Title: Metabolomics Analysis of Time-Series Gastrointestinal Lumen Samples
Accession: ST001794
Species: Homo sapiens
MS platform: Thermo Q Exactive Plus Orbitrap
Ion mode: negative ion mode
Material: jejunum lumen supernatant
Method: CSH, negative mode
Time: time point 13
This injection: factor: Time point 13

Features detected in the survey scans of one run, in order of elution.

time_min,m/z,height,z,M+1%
4.20,137.026,1.8e5,-,-
4.21,767.530,3.0e5,1,43
4.21,212.135,2.4e5,-,-
4.21,393.294,1.7e5,-,-
4.21,867.961,1.6e5,2,82
4.21,484.329,1.3e5,-,-
4.21,387.025,1.2e5,-,-
4.22,828.561,4.7e5,1,53
4.22,515.409,3.3e5,-,-
4.23,242.984,1.1e5,-,-
4.24,421.331,8.0e5,1,30
4.24,435.346,6.0e5,1,26
4.24,623.451,4.2e5,1,55
4.24,146.023,1.0e5,-,-
4.25,577.445,1.8e5,-,-
4.25,213.133,1.5e5,-,-
4.25,640.442,1.3e5,-,-
4.27,796.432,1.5e5,-,-
4.27,300.911,1.2e5,-,-
4.27,822.539,1.2e5,-,-
4.27,617.426,9.9e4,-,-
4.28,401.341,7.3e5,1,27
4.28,176.948,3.5e5,-,-
4.28,437.318,3.4e5,1,30
4.28,447.347,1.4e5,-,-
4.28,142.977,8.9e4,-,-
4.29,508.348,1.8e5,-,-
4.29,332.269,1.0e5,-,-
4.30,721.501,8.0e5,1,45
4.30,507.373,2.6e5,1,15
4.30,220.019,2.1e5,-,-
4.30,744.544,1.9e5,-,-
4.30,197.047,1.8e5,-,-
4.30,440.284,1.5e5,-,-
4.30,157.085,1.4e5,-,-
4.30,334.106,1.1e5,-,-
4.30,201.024,9.9e4,-,-
4.31,481.329,9.1e5,1,33
4.31,449.311,6.4e5,1,31
4.31,199.169,4.8e5,1,8
